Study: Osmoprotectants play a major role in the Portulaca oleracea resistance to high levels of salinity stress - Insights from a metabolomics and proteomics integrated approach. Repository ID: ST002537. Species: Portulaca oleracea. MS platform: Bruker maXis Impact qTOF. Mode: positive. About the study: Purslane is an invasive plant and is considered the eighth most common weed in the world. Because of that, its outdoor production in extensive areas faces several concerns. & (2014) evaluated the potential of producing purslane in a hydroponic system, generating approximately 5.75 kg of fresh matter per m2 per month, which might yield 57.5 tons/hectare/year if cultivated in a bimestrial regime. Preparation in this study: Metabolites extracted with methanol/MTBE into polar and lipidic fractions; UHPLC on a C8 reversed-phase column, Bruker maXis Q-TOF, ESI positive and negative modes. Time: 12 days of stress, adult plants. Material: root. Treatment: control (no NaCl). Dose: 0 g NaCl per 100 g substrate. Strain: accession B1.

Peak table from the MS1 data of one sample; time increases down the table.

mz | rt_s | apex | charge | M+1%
764.1 | 300 | 9.6e2 | - | -
438.4 | 300 | 8.8e2 | - | -
781.1 | 300 | 8.8e2 | - | -
301.1 | 300 | 1.7e3 | - | -
435.4 | 300 | 9.9e2 | - | -
289.2 | 301 | 2.5e3 | - | -
766.6 | 301 | 1.9e3 | 1 | 37
388.3 | 301 | 1.3e3 | - | -
763.1 | 301 | 1.0e3 | - | -
1012.7 | 301 | 9.4e2 | - | -
884.6 | 301 | 8.3e2 | - | -
362.9 | 301 | 1.3e3 | - | -
327.2 | 302 | 1.9e3 | - | -
1013.2 | 302 | 1.3e3 | - | -
802.6 | 302 | 9.5e2 | - | -
817.3 | 302 | 8.3e2 | - | -
766.6 | 302 | 1.4e3 | - | -
983.7 | 302 | 1.2e3 | - | -
371.3 | 303 | 2.5e3 | - | -
395.4 | 303 | 2.4e3 | 1 | 43
438.4 | 304 | 9.0e2 | - | -
313.2 | 304 | 8.2e2 | - | -
482.4 | 304 | 1.4e3 | - | -
570.5 | 304 | 8.4e2 | - | -
933.0 | 305 | 1.0e3 | - | -
720.5 | 305 | 8.2e2 | - | -
307.2 | 305 | 2.4e3 | - | -
926.2 | 305 | 1.3e3 | - | -
855.6 | 305 | 8.8e2 | - | -
768.8 | 305 | 8.3e2 | - | -
882.6 | 306 | 1.7e3 | 1 | 66
846.7 | 306 | 1.5e3 | - | -
451.3 | 306 | 1.1e3 | - | -
313.2 | 306 | 9.2e2 | - | -
293.2 | 306 | 1.6e3 | - | -
722.5 | 306 | 1.1e3 | - | -
430.9 | 306 | 9.0e2 | - | -
301.1 | 307 | 1.3e3 | - | -
344.2 | 307 | 1.0e3 | - | -
1158.3 | 307 | 9.1e2 | - | -
437.3 | 307 | 1.5e3 | - | -
856.0 | 307 | 1.1e3 | - | -
421.3 | 308 | 2.1e3 | - | -
327.2 | 308 | 1.7e3 | - | -
758.9 | 308 | 1.2e3 | - | -
868.7 | 308 | 1.1e3 | - | -
925.7 | 308 | 9.9e2 | - | -
718.8 | 308 | 1.2e3 | - | -
438.4 | 308 | 8.6e2 | - | -
437.3 | 309 | 1.8e3 | - | -
789.6 | 309 | 1.0e3 | - | -
983.7 | 309 | 1.0e3 | - | -
431.2 | 309 | 8.3e2 | - | -
413.4 | 310 | 1.7e3 | - | -
788.6 | 310 | 1.4e3 | - | -
308.2 | 310 | 9.8e2 | - | -
1071.3 | 310 | 9.4e2 | - | -
701.2 | 311 | 8.5e2 | - | -
693.5 | 311 | 8.4e2 | - | -
362.9 | 311 | 1.1e3 | - | -
797.9 | 311 | 1.0e3 | - | -
353.3 | 311 | 9.8e2 | - | -
894.6 | 311 | 9.2e2 | - | -
681.8 | 312 | 9.7e2 | - | -
378.9 | 312 | 9.0e2 | - | -
506.8 | 312 | 8.8e2 | - | -
381.3 | 312 | 2.1e3 | - | -
894.3 | 312 | 1.0e3 | - | -
1070.8 | 313 | 8.7e2 | - | -
430.9 | 313 | 8.7e2 | - | -
310.9 | 313 | 2.2e3 | - | -
505.4 | 313 | 1.1e3 | - | -
509.8 | 313 | 9.2e2 | - | -
327.2 | 314 | 1.6e3 | - | -
954.7 | 314 | 1.0e3 | - | -
1041.7 | 314 | 1.0e3 | 1 | 67
549.4 | 314 | 1.2e3 | - | -
777.9 | 314 | 1.1e3 | - | -
409.4 | 315 | 2.4e3 | - | -
301.1 | 315 | 1.7e3 | - | -
354.3 | 315 | 9.4e2 | - | -
925.7 | 315 | 8.8e2 | - | -
617.5 | 315 | 9.5e2 | - | -
553.4 | 315 | 8.7e2 | - | -
541.4 | 316 | 2.3e3 | 1 | 36
313.3 | 316 | 1.5e3 | - | -
511.4 | 316 | 2.5e3 | - | -
526.4 | 316 | 2.0e3 | - | -
855.3 | 316 | 1.0e3 | - | -
1187.3 | 316 | 9.8e2 | - | -
751.5 | 316 | 9.4e2 | - | -
410.4 | 316 | 9.4e2 | - | -
362.9 | 317 | 1.6e3 | - | -
315.2 | 317 | 1.2e3 | - | -
539.4 | 317 | 2.1e3 | 1 | 45
575.5 | 317 | 1.3e3 | - | -
693.5 | 318 | 9.4e2 | - | -
855.6 | 318 | 1.1e3 | - | -
512.4 | 318 | 1.1e3 | - | -
550.6 | 318 | 9.6e2 | - | -
781.1 | 318 | 8.3e2 | - | -
306.9 | 319 | 1.0e3 | - | -
838.6 | 319 | 9.7e2 | - | -
662.1 | 319 | 8.5e2 | - | -
623.1 | 319 | 8.3e2 | - | -
372.3 | 320 | 8.8e2 | - | -
747.8 | 320 | 8.4e2 | - | -
971.7 | 321 | 8.8e2 | - | -
720.5 | 321 | 8.6e2 | - | -
576.5 | 321 | 8.4e2 | - | -
397.4 | 322 | 2.4e3 | - | -
301.1 | 322 | 2.0e3 | - | -
337.3 | 322 | 1.9e3 | - | -
575.5 | 322 | 1.2e3 | - | -
810.1 | 322 | 1.1e3 | - | -
313.3 | 322 | 2.3e3 | 1 | 31
285.0 | 322 | 2.0e3 | - | -
1129.3 | 322 | 1.1e3 | - | -
362.9 | 322 | 1.1e3 | - | -
339.3 | 323 | 1.2e3 | - | -
778.6 | 323 | 9.0e2 | - | -
307.2 | 323 | 2.3e3 | - | -
664.5 | 324 | 1.1e3 | - | -
353.3 | 324 | 1.0e3 | - | -
526.4 | 324 | 9.0e2 | - | -
363.3 | 324 | 8.6e2 | - | -
509.8 | 324 | 8.3e2 | - | -
301.1 | 324 | 1.9e3 | - | -
809.6 | 324 | 1.1e3 | - | -
377.3 | 324 | 9.0e2 | - | -
897.6 | 324 | 8.7e2 | - | -
739.2 | 325 | 1.1e3 | - | -
327.2 | 325 | 1.9e3 | - | -
856.0 | 325 | 1.1e3 | - | -
437.4 | 325 | 8.7e2 | - | -
359.3 | 326 | 1.1e3 | - | -
933.0 | 326 | 1.0e3 | - | -
839.1 | 326 | 8.8e2 | - | -
868.1 | 326 | 8.3e2 | - | -
293.2 | 326 | 1.6e3 | - | -
913.7 | 326 | 1.1e3 | - | -
470.3 | 327 | 1.3e3 | - | -
700.5 | 327 | 1.2e3 | - | -
489.8 | 327 | 8.8e2 | - | -
681.2 | 327 | 9.2e2 | - | -
461.4 | 328 | 1.2e3 | - | -
875.3 | 328 | 1.3e3 | - | -
835.9 | 328 | 1.2e3 | - | -
896.6 | 328 | 1.2e3 | - | -
1071.3 | 328 | 9.6e2 | - | -
766.7 | 328 | 9.5e2 | - | -
855.3 | 328 | 8.8e2 | - | -
299.9 | 328 | 8.4e2 | - | -
894.3 | 329 | 1.0e3 | - | -
778.2 | 329 | 1.2e3 | - | -
308.2 | 329 | 1.0e3 | - | -
378.9 | 329 | 9.6e2 | - | -
720.5 | 329 | 9.5e2 | - | -
739.8 | 329 | 8.9e2 | - | -
483.3 | 329 | 8.4e2 | - | -
1041.7 | 329 | 8.4e2 | - | -
301.1 | 330 | 1.9e3 | - | -
362.9 | 330 | 1.6e3 | - | -
797.2 | 330 | 1.3e3 | - | -
549.4 | 330 | 1.1e3 | - | -
700.6 | 330 | 1.6e3 | - | -
897.1 | 330 | 9.4e2 | - | -
307.2 | 331 | 2.5e3 | - | -
435.4 | 331 | 2.1e3 | - | -
499.3 | 331 | 8.6e2 | - | -
327.2 | 331 | 1.5e3 | - | -
657.5 | 331 | 1.4e3 | - | -
780.6 | 331 | 1.0e3 | - | -
324.2 | 331 | 9.8e2 | - | -
1012.7 | 331 | 9.0e2 | 1 | 63
701.6 | 332 | 1.1e3 | - | -
315.2 | 332 | 9.6e2 | - | -
914.0 | 332 | 8.9e2 | - | -
816.6 | 332 | 1.7e3 | - | -
641.5 | 333 | 1.2e3 | - | -
723.6 | 333 | 9.6e2 | - | -
327.2 | 333 | 1.5e3 | - | -
285.0 | 334 | 2.4e3 | - | -
301.1 | 334 | 1.8e3 | - | -
362.9 | 334 | 1.4e3 | - | -
415.3 | 334 | 8.6e2 | - | -
868.7 | 334 | 8.5e2 | - | -
722.6 | 334 | 1.8e3 | - | -
397.4 | 334 | 1.5e3 | - | -
810.1 | 334 | 8.8e2 | - | -
297.2 | 334 | 8.8e2 | - | -
307.2 | 335 | 2.4e3 | - | -
983.7 | 335 | 9.2e2 | - | -
700.7 | 335 | 1.6e3 | - | -
816.9 | 335 | 1.3e3 | - | -
835.9 | 336 | 9.6e2 | - | -
431.2 | 336 | 8.6e2 | - | -
991.0 | 336 | 8.4e2 | - | -
897.6 | 336 | 8.1e2 | - | -
739.5 | 336 | 1.4e3 | - | -
836.6 | 336 | 1.1e3 | - | -
681.2 | 336 | 9.3e2 | - | -
452.4 | 336 | 8.8e2 | - | -
362.9 | 337 | 1.5e3 | - | -
952.7 | 337 | 1.0e3 | - | -
451.3 | 338 | 1.9e3 | - | -
759.2 | 338 | 1.6e3 | - | -
327.2 | 338 | 1.3e3 | - | -
868.7 | 338 | 9.7e2 | - | -
896.6 | 338 | 9.6e2 | - | -
1013.2 | 338 | 8.7e2 | - | -
952.4 | 339 | 9.6e2 | - | -
423.4 | 339 | 9.5e2 | - | -
301.1 | 339 | 1.9e3 | - | -
441.4 | 339 | 1.2e3 | - | -
490.9 | 339 | 1.1e3 | - | -
550.6 | 339 | 9.8e2 | - | -
797.9 | 339 | 9.6e2 | - | -
778.6 | 340 | 9.2e2 | - | -
914.0 | 340 | 8.5e2 | - | -
875.3 | 340 | 1.1e3 | - | -
925.7 | 340 | 9.2e2 | - | -
1522.0 | 340 | 9.0e2 | - | -
664.5 | 340 | 8.4e2 | - | -
681.8 | 341 | 8.6e2 | - | -
362.9 | 341 | 1.2e3 | - | -
858.7 | 341 | 8.6e2 | - | -
880.7 | 342 | 1.1e3 | - | -
468.4 | 343 | 8.2e2 | - | -
327.2 | 343 | 1.5e3 | - | -
856.0 | 343 | 9.7e2 | - | -
323.1 | 344 | 2.3e3 | - | -
430.9 | 344 | 1.0e3 | - | -
473.8 | 344 | 1.1e3 | - | -
781.1 | 344 | 9.1e2 | - | -
425.4 | 345 | 8.9e2 | - | -
1222.0 | 345 | 2.1e3 | - | -
491.8 | 346 | 1.4e3 | - | -
835.9 | 346 | 1.3e3 | - | -
894.6 | 346 | 1.0e3 | - | -
1042.2 | 346 | 8.2e2 | - | -
301.1 | 346 | 1.7e3 | - | -
894.3 | 347 | 1.3e3 | - | -
700.8 | 347 | 1.7e3 | - | -
362.9 | 347 | 1.5e3 | - | -
719.9 | 347 | 1.1e3 | - | -
693.5 | 347 | 8.5e2 | - | -
301.1 | 348 | 2.0e3 | - | -
327.2 | 348 | 1.5e3 | - | -
360.3 | 349 | 9.3e2 | - | -
377.3 | 349 | 8.7e2 | - | -
816.6 | 350 | 1.2e3 | - | -
817.3 | 350 | 1.1e3 | - | -
353.3 | 350 | 1.0e3 | - | -
751.5 | 350 | 8.4e2 | - | -
1129.3 | 351 | 9.0e2 | - | -
339.3 | 351 | 1.4e3 | - | -
720.2 | 351 | 1.0e3 | - | -
495.8 | 351 | 8.6e2 | - | -
836.3 | 352 | 1.5e3 | - | -
367.1 | 352 | 9.1e2 | - | -
664.5 | 352 | 8.5e2 | - | -
835.9 | 352 | 8.3e2 | - | -
371.3 | 352 | 2.2e3 | - | -
722.5 | 352 | 9.7e2 | - | -
299.9 | 352 | 8.2e2 | - | -
758.6 | 353 | 9.9e2 | - | -
308.2 | 353 | 8.7e2 | - | -
971.7 | 353 | 1.1e3 | - | -
397.3 | 353 | 1.0e3 | - | -
933.0 | 353 | 1.0e3 | - | -
913.7 | 354 | 1.3e3 | - | -
324.2 | 354 | 9.7e2 | - | -
313.1 | 354 | 8.6e2 | - | -
681.2 | 354 | 1.0e3 | - | -
550.6 | 355 | 1.1e3 | - | -
838.6 | 355 | 8.2e2 | - | -
867.6 | 355 | 1.0e3 | - | -
933.3 | 355 | 1.0e3 | - | -
855.3 | 356 | 9.8e2 | - | -
855.9 | 356 | 8.2e2 | - | -
436.3 | 356 | 1.3e3 | - | -
758.9 | 356 | 1.2e3 | - | -
473.8 | 356 | 8.8e2 | - | -
839.1 | 356 | 8.2e2 | - | -
923.0 | 357 | 1.2e3 | - | -
875.3 | 357 | 9.0e2 | - | -
868.1 | 357 | 9.2e2 | - | -
739.9 | 357 | 9.0e2 | - | -
295.3 | 357 | 8.2e2 | - | -
452.4 | 358 | 8.7e2 | - | -
1071.3 | 358 | 8.4e2 | - | -
623.1 | 358 | 8.2e2 | - | -
489.8 | 358 | 1.2e3 | - | -
662.1 | 358 | 8.9e2 | - | -
1041.7 | 358 | 8.7e2 | - | -
797.6 | 359 | 1.5e3 | - | -
914.0 | 359 | 9.8e2 | - | -
315.2 | 359 | 9.6e2 | - | -
313.2 | 359 | 8.9e2 | - | -
356.9 | 359 | 2.0e3 | - | -
344.2 | 359 | 1.2e3 | - | -
360.3 | 359 | 8.2e2 | - | -
301.1 | 360 | 1.9e3 | - | -
483.4 | 360 | 9.7e2 | - | -
1070.8 | 360 | 8.9e2 | - | -
810.1 | 360 | 8.4e2 | - | -
438.4 | 360 | 1.2e3 | - | -
926.2 | 360 | 9.2e2 | - | -
359.3 | 360 | 8.6e2 | - | -
739.2 | 361 | 1.2e3 | - | -
835.9 | 361 | 1.0e3 | - | -
509.8 | 361 | 9.2e2 | - | -
433.3 | 361 | 9.0e2 | - | -
297.2 | 361 | 8.9e2 | - | -
925.7 | 361 | 1.1e3 | - | -
430.9 | 361 | 9.3e2 | - | -
453.8 | 362 | 1.0e3 | - | -
363.3 | 362 | 8.9e2 | - | -
483.4 | 362 | 1.6e3 | - | -
327.2 | 362 | 1.6e3 | - | -
1013.2 | 362 | 9.3e2 | - | -
492.9 | 362 | 9.0e2 | - | -
955.7 | 362 | 8.4e2 | - | -
923.0 | 362 | 8.4e2 | - | -
362.9 | 363 | 1.2e3 | - | -
955.2 | 363 | 1.1e3 | - | -
694.0 | 363 | 8.5e2 | - | -
700.5 | 363 | 1.0e3 | - | -
839.1 | 363 | 1.0e3 | - | -
875.0 | 364 | 1.1e3 | - | -
704.5 | 364 | 9.2e2 | - | -
486.3 | 365 | 1.5e3 | - | -
855.6 | 365 | 9.9e2 | - | -
313.2 | 365 | 8.7e2 | - | -
483.4 | 365 | 9.6e2 | - | -
683.6 | 366 | 9.8e2 | - | -
299.2 | 366 | 8.3e2 | - | -
354.3 | 366 | 1.1e3 | - | -
601.5 | 366 | 9.2e2 | - | -
646.2 | 366 | 8.4e2 | - | -
897.1 | 367 | 1.0e3 | - | -
468.4 | 367 | 9.6e2 | - | -
791.6 | 367 | 1.4e3 | - | -
661.8 | 367 | 9.8e2 | - | -
855.6 | 368 | 9.9e2 | - | -
791.6 | 368 | 1.6e3 | - | -
327.2 | 368 | 1.5e3 | - | -
780.6 | 368 | 9.8e2 | - | -
453.8 | 368 | 8.9e2 | - | -
720.6 | 369 | 1.2e3 | 1 | 62
778.6 | 369 | 1.0e3 | - | -
739.5 | 369 | 1.0e3 | - | -
353.3 | 369 | 8.9e2 | - | -
299.9 | 369 | 8.2e2 | - | -
874.9 | 370 | 1.0e3 | - | -
413.4 | 370 | 1.2e3 | - | -
682.6 | 371 | 1.7e3 | 1 | 52
704.6 | 371 | 1.6e3 | - | -
894.3 | 371 | 1.1e3 | - | -
429.4 | 371 | 1.0e3 | - | -
490.9 | 371 | 8.7e2 | - | -
378.9 | 371 | 8.9e2 | - | -
781.1 | 371 | 8.6e2 | - | -
642.8 | 371 | 8.2e2 | - | -
327.2 | 372 | 1.6e3 | - | -
362.9 | 372 | 1.4e3 | - | -
894.7 | 372 | 1.3e3 | - | -
797.9 | 372 | 9.2e2 | - | -
971.7 | 372 | 8.4e2 | - | -
682.6 | 372 | 1.5e3 | 1 | 58
705.6 | 372 | 9.6e2 | - | -
733.4 | 372 | 9.4e2 | - | -
913.7 | 373 | 1.7e3 | - | -
388.3 | 373 | 1.2e3 | - | -
758.6 | 373 | 1.1e3 | - | -
797.2 | 373 | 8.5e2 | - | -
301.1 | 374 | 1.6e3 | - | -
612.6 | 374 | 1.1e3 | - | -
327.2 | 374 | 1.5e3 | - | -
1013.2 | 374 | 9.2e2 | - | -
295.9 | 374 | 9.1e2 | - | -
791.6 | 375 | 1.6e3 | - | -
633.5 | 375 | 1.4e3 | - | -
617.5 | 375 | 1.1e3 | - | -
933.0 | 376 | 1.2e3 | - | -
955.7 | 376 | 8.8e2 | - | -
1158.3 | 376 | 8.5e2 | - | -
894.7 | 376 | 2.2e3 | - | -
873.7 | 376 | 1.3e3 | - | -
681.5 | 376 | 1.0e3 | - | -
362.9 | 377 | 1.2e3 | - | -
1042.2 | 377 | 8.1e2 | - | -
894.8 | 377 | 1.5e3 | - | -
925.7 | 377 | 1.0e3 | - | -
339.3 | 378 | 1.2e3 | - | -
306.9 | 378 | 1.1e3 | - | -
549.4 | 378 | 9.6e2 | - | -
838.6 | 378 | 9.4e2 | - | -
1041.7 | 378 | 8.8e2 | - | -
